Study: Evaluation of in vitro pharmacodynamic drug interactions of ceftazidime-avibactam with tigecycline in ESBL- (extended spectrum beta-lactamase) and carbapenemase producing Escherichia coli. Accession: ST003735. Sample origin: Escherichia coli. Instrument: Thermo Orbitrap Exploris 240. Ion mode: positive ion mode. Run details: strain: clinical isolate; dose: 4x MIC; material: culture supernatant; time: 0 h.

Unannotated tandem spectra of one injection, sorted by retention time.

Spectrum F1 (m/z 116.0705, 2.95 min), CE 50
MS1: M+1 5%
productMz <- c(116.0705, 70.0650)
I <- c(22, 100)

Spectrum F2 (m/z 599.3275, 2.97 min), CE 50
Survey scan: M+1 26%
productMz <- c(298.8401, 263.3943, 228.4055, 70.0650)
I <- c(24, 29, 100, 77)

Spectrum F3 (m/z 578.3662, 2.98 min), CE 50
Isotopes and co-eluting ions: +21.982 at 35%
productMz <- c(407.5028, 271.3738, 228.4358, 228.4069, 79.8257, 70.0650)
I <- c(21, 20, 39, 47, 21, 100)

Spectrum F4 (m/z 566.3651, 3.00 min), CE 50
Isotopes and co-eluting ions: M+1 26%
productMz <- c(506.2617, 485.4999, 273.1646, 87.9311)
I <- c(96, 100, 85, 87)

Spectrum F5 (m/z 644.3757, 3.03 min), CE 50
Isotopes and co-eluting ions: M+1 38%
productMz <- c(605.4042, 449.1966, 251.1498, 242.0625, 200.9733, 110.0706, 98.0813, 86.0965, 70.0648)
I <- c(49, 42, 91, 43, 40, 100, 48, 63, 55)

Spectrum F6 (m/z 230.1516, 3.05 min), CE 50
productMz <- c(86.0963, 71.0683, 70.0650)
I <- c(5, 51, 100)

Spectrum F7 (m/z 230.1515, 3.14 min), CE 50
productMz <- c(86.0964, 71.0683, 70.0650)
I <- c(4, 52, 100)

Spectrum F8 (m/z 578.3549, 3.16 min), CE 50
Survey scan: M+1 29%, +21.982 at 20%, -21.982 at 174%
productMz <- c(508.3965, 428.9611, 196.8527, 151.8078, 70.0651)
I <- c(24, 26, 26, 24, 100)

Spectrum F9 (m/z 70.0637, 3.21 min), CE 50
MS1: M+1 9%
productMz <- c(70.0650, 68.0493, 43.0542)
I <- c(100, 1, 1)

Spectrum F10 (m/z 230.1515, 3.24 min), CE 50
productMz <- c(86.0964, 71.0683, 70.0650)
I <- c(4, 50, 100)

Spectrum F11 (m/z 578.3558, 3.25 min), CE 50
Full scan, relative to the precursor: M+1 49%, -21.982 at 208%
productMz <- c(206.0186, 83.9238, 72.0808, 70.0649)
I <- c(21, 23, 30, 100)

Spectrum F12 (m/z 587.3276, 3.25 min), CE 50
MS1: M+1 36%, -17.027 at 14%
productMz <- c(514.2018, 86.0964, 72.0808, 70.0649)
I <- c(47, 100, 100, 27)

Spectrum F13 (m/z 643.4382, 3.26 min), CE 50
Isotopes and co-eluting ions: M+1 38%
productMz <- c(116.0712, 86.0966, 72.0806, 70.0652)
I <- c(64, 100, 70, 79)

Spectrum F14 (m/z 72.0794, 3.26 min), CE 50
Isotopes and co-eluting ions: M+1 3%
productMz <- c(72.0807, 57.0572, 55.0541)
I <- c(100, 6, 45)

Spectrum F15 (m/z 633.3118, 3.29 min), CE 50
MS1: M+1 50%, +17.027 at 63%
productMz <- c(587.7850, 358.3567, 221.8527, 211.1461, 120.0810, 86.0964, 84.9304, 72.0807)
I <- c(38, 31, 33, 31, 42, 53, 32, 100)

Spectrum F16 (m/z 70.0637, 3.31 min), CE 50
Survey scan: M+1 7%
productMz <- c(70.0650, 43.0541, 41.0385)
I <- c(100, 1, 1)

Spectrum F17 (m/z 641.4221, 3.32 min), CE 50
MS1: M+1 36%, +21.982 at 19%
productMz <- c(528.2431, 101.0199, 72.0809, 70.0652)
I <- c(25, 21, 33, 100)

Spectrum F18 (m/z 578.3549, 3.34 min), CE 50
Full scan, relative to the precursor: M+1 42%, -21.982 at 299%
productMz <- c(565.2862, 120.0805, 119.0473, 70.0650)
I <- c(20, 28, 20, 100)

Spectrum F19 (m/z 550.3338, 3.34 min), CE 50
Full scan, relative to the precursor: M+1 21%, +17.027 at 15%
productMz <- c(417.2023, 334.1769, 228.4733, 228.4245, 228.3798, 228.3263, 228.2860, 59.6419)
I <- c(17, 22, 13, 100, 31, 14, 14, 14)

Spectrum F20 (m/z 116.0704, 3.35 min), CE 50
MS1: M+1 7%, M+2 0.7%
productMz <- c(116.0705, 70.0650)
I <- c(23, 100)

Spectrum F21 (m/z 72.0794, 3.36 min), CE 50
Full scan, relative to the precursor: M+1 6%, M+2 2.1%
productMz <- c(72.0807, 57.0572, 55.0541)
I <- c(100, 13, 98)

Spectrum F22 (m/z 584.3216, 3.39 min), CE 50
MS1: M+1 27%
productMz <- c(288.6838, 263.3307, 231.2031, 228.4229, 152.7865, 129.3581, 105.2603, 104.2312)
I <- c(15, 15, 17, 100, 15, 18, 17, 15)

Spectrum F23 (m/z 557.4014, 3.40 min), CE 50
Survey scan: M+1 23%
productMz <- c(242.1860, 239.2831, 225.1596, 86.0966, 72.0808, 70.0648)
I <- c(43, 40, 68, 56, 100, 98)

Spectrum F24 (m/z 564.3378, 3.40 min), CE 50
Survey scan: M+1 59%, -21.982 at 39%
productMz <- c(274.6114, 256.6943, 228.4815, 228.4292, 228.3825, 90.8940, 86.0961, 77.4016, 70.0651)
I <- c(16, 22, 16, 100, 48, 18, 18, 16, 69)

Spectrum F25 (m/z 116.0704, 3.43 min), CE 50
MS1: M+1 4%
productMz <- c(116.0705, 70.0650)
I <- c(20, 100)

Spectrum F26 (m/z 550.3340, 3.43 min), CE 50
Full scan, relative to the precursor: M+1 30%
productMz <- c(443.0868, 235.1165, 228.4385, 228.4064, 110.0717, 65.3974, 59.8853)
I <- c(7, 12, 31, 100, 8, 8, 8)

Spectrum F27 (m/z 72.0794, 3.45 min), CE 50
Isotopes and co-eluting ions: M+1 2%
productMz <- c(72.0807, 57.0572, 55.0541)
I <- c(94, 15, 100)

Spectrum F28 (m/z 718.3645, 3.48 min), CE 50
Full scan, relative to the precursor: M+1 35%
productMz <- c(362.7344, 233.1565, 228.4272, 228.4042, 171.1491, 114.4065, 76.8699)
I <- c(62, 65, 88, 93, 100, 63, 61)

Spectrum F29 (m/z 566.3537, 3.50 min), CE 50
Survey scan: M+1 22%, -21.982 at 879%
productMz <- c(324.2337, 316.6028, 228.4382, 228.4061, 200.6013, 126.4184, 104.1072, 65.2731)
I <- c(9, 8, 33, 100, 8, 8, 10, 9)

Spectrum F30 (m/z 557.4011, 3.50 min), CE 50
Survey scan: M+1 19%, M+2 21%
productMz <- c(309.8076, 242.1864, 225.1597, 217.1217, 187.1310, 101.0016, 86.0964, 72.0805, 70.0651)
I <- c(55, 70, 98, 54, 59, 54, 100, 100, 85)

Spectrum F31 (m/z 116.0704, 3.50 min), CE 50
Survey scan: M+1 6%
productMz <- c(116.0705, 70.0650)
I <- c(23, 100)

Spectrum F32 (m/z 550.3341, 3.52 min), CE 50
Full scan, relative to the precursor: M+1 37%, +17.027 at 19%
productMz <- c(528.9670, 440.9789, 235.1194, 171.9529)
I <- c(47, 49, 100, 57)

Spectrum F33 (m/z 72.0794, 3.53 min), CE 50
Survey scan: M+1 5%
productMz <- c(72.0807, 57.0572, 55.0541)
I <- c(86, 15, 100)

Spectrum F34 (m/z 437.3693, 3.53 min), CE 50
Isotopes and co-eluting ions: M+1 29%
productMz <- c(389.9332, 255.9771, 104.1069, 92.1034, 79.0636)
I <- c(19, 23, 100, 19, 22)

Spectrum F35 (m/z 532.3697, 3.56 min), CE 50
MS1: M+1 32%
productMz <- c(507.1996, 484.4054, 407.4470, 143.1184, 130.1639, 104.1071, 86.0966, 72.0807, 65.0428)
I <- c(30, 30, 34, 43, 27, 48, 100, 32, 31)

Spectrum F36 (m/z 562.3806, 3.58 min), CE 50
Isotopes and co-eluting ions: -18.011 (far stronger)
productMz <- c(302.4724, 228.4869, 228.4274, 228.3755, 115.3645, 93.4157, 70.0650)
I <- c(18, 21, 100, 36, 16, 16, 45)

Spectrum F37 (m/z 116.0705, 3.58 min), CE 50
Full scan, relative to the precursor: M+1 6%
productMz <- c(116.0705, 70.0650)
I <- c(21, 100)

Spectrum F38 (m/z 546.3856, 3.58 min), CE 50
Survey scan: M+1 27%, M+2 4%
productMz <- c(336.0901, 189.2021, 171.1498, 116.0717, 110.8463, 86.0960, 72.0807, 70.0651)
I <- c(34, 31, 78, 31, 28, 33, 100, 40)

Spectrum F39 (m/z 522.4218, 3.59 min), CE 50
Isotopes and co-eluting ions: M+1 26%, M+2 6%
productMz <- c(228.4275, 228.3958, 104.1069, 60.0808)
I <- c(15, 5, 100, 5)

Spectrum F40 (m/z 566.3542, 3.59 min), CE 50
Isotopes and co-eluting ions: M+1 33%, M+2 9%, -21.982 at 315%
productMz <- c(228.4036, 170.2282, 121.5980, 120.0808, 104.1070, 90.1488, 72.0812)
I <- c(94, 47, 42, 100, 50, 43, 58)

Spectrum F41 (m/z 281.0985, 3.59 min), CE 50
productMz <- c(228.4179, 210.5551, 209.1330, 167.8668, 131.6126, 104.1496, 86.0963)
I <- c(14, 5, 5, 5, 4, 5, 100)

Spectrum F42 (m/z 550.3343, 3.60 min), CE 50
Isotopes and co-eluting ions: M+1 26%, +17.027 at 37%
productMz <- c(235.1202, 228.4397, 228.4084, 142.6715, 79.4266, 64.7429)
I <- c(50, 35, 100, 23, 22, 23)

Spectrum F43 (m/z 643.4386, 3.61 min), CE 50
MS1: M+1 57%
productMz <- c(426.9384, 364.2685, 209.9925, 185.1656, 116.0709, 88.0543, 86.0965, 72.0807, 70.0652)
I <- c(34, 40, 32, 57, 70, 31, 93, 100, 76)

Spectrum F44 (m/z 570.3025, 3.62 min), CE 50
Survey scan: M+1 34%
productMz <- c(269.1578, 213.9392, 110.0717, 86.0960, 70.0652)
I <- c(59, 63, 100, 60, 81)

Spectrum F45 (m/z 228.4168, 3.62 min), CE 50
productMz <- c(211.1443, 70.0650)
I <- c(3, 100)

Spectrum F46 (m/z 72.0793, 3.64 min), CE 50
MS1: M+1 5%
productMz <- c(72.0807, 57.0572, 55.0541)
I <- c(86, 14, 100)

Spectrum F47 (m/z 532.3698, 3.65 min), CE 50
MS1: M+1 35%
productMz <- c(446.9801, 143.1182, 86.0965, 72.0806, 57.9772)
I <- c(41, 55, 100, 53, 32)

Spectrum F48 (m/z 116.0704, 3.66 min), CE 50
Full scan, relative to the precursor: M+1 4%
productMz <- c(116.0705, 70.0650)
I <- c(20, 100)

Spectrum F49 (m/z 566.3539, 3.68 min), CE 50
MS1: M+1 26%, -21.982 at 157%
productMz <- c(439.5068, 436.1356, 164.0200, 120.0804, 93.8991, 72.0809)
I <- c(44, 48, 41, 100, 37, 59)

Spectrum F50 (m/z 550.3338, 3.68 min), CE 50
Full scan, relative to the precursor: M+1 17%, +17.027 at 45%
productMz <- c(468.1378, 359.1064, 228.4046, 218.7082, 157.8272)
I <- c(20, 18, 100, 18, 18)

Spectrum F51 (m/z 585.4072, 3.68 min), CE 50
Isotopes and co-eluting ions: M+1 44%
productMz <- c(221.9986, 211.1469, 181.9895, 78.1062)
I <- c(85, 100, 83, 76)

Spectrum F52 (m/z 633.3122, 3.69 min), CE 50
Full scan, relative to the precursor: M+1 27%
productMz <- c(277.2578, 228.4321, 228.4003, 118.5011, 74.2305, 72.0808)
I <- c(22, 100, 67, 25, 22, 73)

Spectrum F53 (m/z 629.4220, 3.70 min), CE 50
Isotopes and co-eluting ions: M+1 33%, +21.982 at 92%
productMz <- c(174.7903, 169.1331, 115.8690, 70.0651)
I <- c(26, 49, 31, 100)

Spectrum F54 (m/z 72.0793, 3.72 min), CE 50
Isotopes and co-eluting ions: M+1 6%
productMz <- c(72.0807, 57.0572, 55.0541)
I <- c(85, 14, 100)

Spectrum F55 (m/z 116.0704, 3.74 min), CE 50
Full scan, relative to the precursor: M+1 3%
productMz <- c(116.0705, 70.0650)
I <- c(21, 100)

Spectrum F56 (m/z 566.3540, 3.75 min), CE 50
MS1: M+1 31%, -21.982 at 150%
productMz <- c(338.7206, 228.4304, 228.3769, 228.3607, 134.0369, 124.4118, 94.5821, 91.4203, 89.7729)
I <- c(17, 100, 21, 16, 17, 18, 21, 17, 17)

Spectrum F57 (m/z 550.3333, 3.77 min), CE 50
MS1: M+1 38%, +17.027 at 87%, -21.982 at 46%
productMz <- c(304.7555, 228.4406, 228.4090, 227.2301, 138.4725, 107.3282, 71.1038)
I <- c(5, 18, 100, 5, 5, 4, 5)

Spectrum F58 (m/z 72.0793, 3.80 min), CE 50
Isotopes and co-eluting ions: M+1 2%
productMz <- c(72.0806, 57.0572, 55.0541)
I <- c(88, 15, 100)

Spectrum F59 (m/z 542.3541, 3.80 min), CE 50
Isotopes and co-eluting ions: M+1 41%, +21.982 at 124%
productMz <- c(372.5134, 228.4368, 228.4048, 167.3013, 142.7156, 101.4084, 98.3354, 88.7183, 70.0652, 67.3448, 61.0455)
I <- c(15, 43, 100, 12, 11, 13, 10, 10, 27, 13, 11)

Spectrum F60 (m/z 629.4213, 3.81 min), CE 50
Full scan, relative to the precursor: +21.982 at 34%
productMz <- c(421.5765, 363.6803, 228.4232, 169.1340, 136.2825, 70.0651)
I <- c(36, 29, 98, 40, 29, 100)

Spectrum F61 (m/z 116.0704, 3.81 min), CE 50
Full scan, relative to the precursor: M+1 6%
productMz <- c(116.0705, 70.0650)
I <- c(20, 100)

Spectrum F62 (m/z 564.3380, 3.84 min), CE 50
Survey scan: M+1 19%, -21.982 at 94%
productMz <- c(240.9898, 228.4308, 228.3982, 190.1418, 182.3857, 170.6660, 70.0651)
I <- c(14, 100, 51, 15, 14, 15, 64)

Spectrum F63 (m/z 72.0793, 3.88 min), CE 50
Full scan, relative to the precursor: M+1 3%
productMz <- c(72.0807, 57.0572, 55.0541)
I <- c(88, 14, 100)

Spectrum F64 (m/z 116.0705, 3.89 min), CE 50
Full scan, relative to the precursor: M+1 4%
productMz <- c(116.0705, 70.0650)
I <- c(20, 100)

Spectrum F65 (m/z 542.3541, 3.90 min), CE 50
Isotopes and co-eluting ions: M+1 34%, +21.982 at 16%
productMz <- c(356.5662, 299.8331, 258.7098, 228.4357, 228.4029, 73.8287, 70.0651, 65.5425, 62.5082, 61.6756)
I <- c(15, 17, 14, 71, 100, 15, 36, 14, 12, 15)

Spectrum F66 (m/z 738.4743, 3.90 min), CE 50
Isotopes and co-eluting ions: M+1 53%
productMz <- c(468.0185, 253.0015, 213.1234, 116.0709, 102.0868)
I <- c(33, 29, 100, 37, 26)

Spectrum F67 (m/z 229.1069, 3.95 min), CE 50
productMz <- c(70.0650)
I <- c(100)

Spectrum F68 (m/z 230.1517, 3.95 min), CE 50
productMz <- c(86.0961, 71.0683, 70.0650)
I <- c(4, 50, 100)

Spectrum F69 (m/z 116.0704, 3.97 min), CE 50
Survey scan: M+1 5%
productMz <- c(116.0704, 70.0650)
I <- c(21, 100)

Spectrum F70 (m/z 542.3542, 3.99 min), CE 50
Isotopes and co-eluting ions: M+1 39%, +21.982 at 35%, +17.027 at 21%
productMz <- c(114.1397, 70.0651, 70.0545, 67.8810)
I <- c(43, 100, 36, 38)

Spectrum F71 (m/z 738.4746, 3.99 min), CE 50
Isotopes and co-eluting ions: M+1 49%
productMz <- c(693.0446, 574.1772, 322.8622, 213.1228, 116.0707)
I <- c(14, 16, 13, 100, 29)

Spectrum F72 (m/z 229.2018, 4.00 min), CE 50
productMz <- c(70.0650)
I <- c(100)

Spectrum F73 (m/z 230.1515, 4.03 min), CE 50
productMz <- c(71.0683, 70.0650)
I <- c(49, 100)

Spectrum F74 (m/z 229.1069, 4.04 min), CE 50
productMz <- c(70.0650)
I <- c(100)
